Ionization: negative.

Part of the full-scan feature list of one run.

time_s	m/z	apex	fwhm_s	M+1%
727	158.891	2.0e1	14	-
727	176.857	1.7e1	6	-
727	299.256	5.1e0	10	-
731	113.921	4.1e0	13	-
731	142.946	3.0e0	8	-
733	166.894	6.1e0	9	-
733	246.864	6.1e0	7	-
734	201.889	1.0e1	7	-
735	164.892	2.6e1	18	-
735	199.845	8.1e0	6	-
736	140.900	1.2e1	5	-
736	244.857	8.1e0	10	-
736	114.936	6.1e0	8	-
737	161.895	1.8e1	9	-
737	143.898	1.4e1	12	-
738	134.896	1.0e1	9	-
738	270.859	9.9e0	8	-
738	260.825	8.1e0	7	-
738	125.926	6.1e0	12	-
738	293.183	5.1e0	11	-
739	485.284	3.1e1	9	45
739	117.928	2.2e1	26	-
739	320.758	6.1e0	6	-
740	198.892	7.7e0	16	-
741	159.893	2.2e1	9	-
741	148.902	1.0e1	9	-
741	308.771	6.1e0	8	-
742	136.891	7.1e0	7	-
742	101.966	6.1e0	17	-
743	158.893	1.9e1	7	-
745	137.007	9.1e0	9	-
746	102.934	1.2e1	29	-
748	159.891	2.5e1	11	-
748	265.144	7.1e0	6	-
748	490.784	3.0e0	7	-
749	201.892	1.1e1	10	-
750	240.861	5.1e0	4	-
751	137.010	1.2e1	30	-
752	873.440	3.0e0	8	-
754	145.898	1.0e1	10	-
754	487.285	9.0e0	8	-
754	318.759	5.1e0	8	-
755	159.894	2.6e1	30	-
755	114.936	7.1e0	11	-
755	264.809	3.0e0	9	-
756	188.879	4.8e0	8	-
757	342.846	6.1e0	6	-
757	113.924	5.1e0	11	-
758	174.863	1.7e1	12	-
759	176.857	1.2e1	7	-
762	201.891	1.0e1	8	-
764	256.828	6.1e0	15	-
764	269.209	5.1e0	12	-
765	169.873	7.1e0	7	-
766	486.277	3.0e1	8	-
766	118.925	1.4e1	29	-
766	145.972	4.1e0	11	-
768	202.891	1.1e1	8	-
769	158.890	1.8e1	30	-
769	198.890	1.3e1	11	-
769	101.929	7.1e0	6	-
769	146.930	5.1e0	8	-
770	140.900	1.6e1	12	-
770	176.857	1.1e1	6	-
770	190.888	8.9e0	12	-
770	114.935	8.1e0	11	-
770	309.171	7.1e0	11	-
770	167.974	6.9e0	7	-
772	159.891	2.0e1	51	-
773	174.861	1.4e1	9	-
773	178.840	1.4e1	7	-
773	180.853	7.1e0	7	-
774	156.895	2.3e1	18	-
774	114.931	7.3e0	19	-
775	142.891	1.5e1	11	-
775	270.862	1.1e1	8	-
776	136.892	7.1e0	11	-
777	112.986	1.5e1	22	-
778	146.899	1.3e1	4	-
778	201.888	8.1e0	7	-
778	242.904	5.5e0	13	-
780	117.927	2.2e1	35	-
780	713.171	6.1e0	13	-
781	184.888	6.1e0	7	-
782	309.176	1.2e1	14	-
782	148.902	9.5e0	3	-
783	158.894	1.5e1	9	-
784	311.165	2.3e1	29	-
784	271.231	5.1e0	15	-
786	140.897	9.1e0	17	-
786	125.928	8.1e0	16	-
786	104.927	5.1e0	14	-
786	144.924	5.0e0	6	-
787	156.893	2.5e1	20	-
787	146.897	1.7e1	8	-
787	145.897	7.1e0	5	-
788	486.287	1.4e1	8	-
788	381.232	5.1e0	4	-
788	148.906	5.1e0	6	-
789	118.922	1.1e1	14	-
789	169.874	9.8e0	6	-
789	242.867	5.1e0	7	-
790	164.891	2.5e1	20	-
791	101.968	9.1e0	15	-
791	113.925	5.0e0	15	-
792	112.988	1.5e1	8	-
793	144.889	2.1e1	9	-
794	637.162	4.1e0	6	-
796	102.966	4.1e0	9	-
796	303.815	3.0e0	11	-
797	174.863	1.7e1	27	-
797	158.895	1.6e1	11	-
798	164.897	1.7e1	6	-
798	145.900	8.3e0	7	-
799	518.960	1.6e1	10	-
799	344.861	7.1e0	12	-
800	713.193	9.1e0	18	-
800	184.892	5.1e0	7	-
801	340.846	4.1e0	8	-
802	161.892	1.9e1	29	-
802	134.894	1.5e1	22	-
802	143.899	1.3e1	31	-
802	171.878	9.7e0	5	-
804	118.925	1.2e1	9	-
804	101.965	8.3e0	7	-
805	309.170	2.7e1	11	-
805	148.901	6.1e0	8	-
806	148.896	8.1e0	6	-
806	125.927	6.1e0	12	-
808	143.895	1.1e1	10	-
808	353.191	7.1e0	9	-
809	485.285	2.4e1	8	-
809	161.897	1.3e1	7	-
809	167.877	9.1e0	5	-
810	242.857	7.1e0	7	-
810	832.539	4.1e0	6	-
811	101.929	9.1e0	8	-
811	102.933	8.2e0	6	-
811	104.932	5.1e0	10	-
812	174.866	1.3e1	8	-
814	118.922	1.5e1	7	-
814	201.890	7.1e0	5	-
815	190.882	8.9e0	13	-
815	101.968	8.1e0	23	-
816	178.843	1.5e1	8	-
816	142.886	1.2e1	9	-
816	137.007	1.2e1	5	-
816	192.888	4.1e0	8	-
818	311.170	1.7e1	14	-
818	113.926	1.2e1	4	-
820	156.894	2.3e1	18	-
820	123.907	6.1e0	9	-
821	158.888	1.3e1	13	-
821	125.927	9.1e0	7	-
821	148.902	7.5e0	10	-
821	136.892	7.1e0	13	-
822	101.937	5.1e0	8	-
823	117.927	2.2e1	36	-
823	429.798	4.1e0	10	-
824	159.894	2.3e1	16	-
824	381.231	1.9e1	13	-
824	397.224	4.1e0	5	-
824	256.816	3.0e0	9	-
825	311.164	1.6e1	15	-
825	134.895	1.5e1	9	-
825	161.888	1.5e1	12	-
825	246.856	5.1e0	5	-
825	129.928	4.1e0	8	-
826	162.890	2.9e1	10	-
828	159.891	2.3e1	9	-
828	123.903	1.2e1	10	-
828	118.921	1.2e1	7	-
830	154.945	7.1e0	4	-
830	340.850	3.0e0	8	-
831	101.968	6.1e0	5	-
831	171.886	6.1e0	10	-
831	127.931	4.1e0	6	-
832	158.892	2.1e1	32	-
832	161.894	1.4e1	7	-
833	145.893	8.0e0	7	-
834	136.891	1.0e1	7	-
836	114.935	1.1e1	38	-
836	311.165	9.1e0	7	-
837	981.569	1.1e1	4	-
837	714.174	6.1e0	8	-
837	190.883	6.1e0	8	-
838	187.884	5.1e0	10	-
839	160.894	2.2e1	9	-
839	146.900	1.1e1	7	-
839	713.180	1.0e1	12	-
840	240.852	6.6e0	8	-
841	117.926	2.3e1	14	-
841	178.843	1.4e1	12	-
841	101.932	1.0e1	7	-
841	125.898	7.1e0	7	-
842	112.985	2.0e1	38	-
843	486.280	1.1e1	7	-
843	136.895	8.1e0	7	-
844	159.894	2.0e1	12	-
844	148.899	5.6e0	10	-
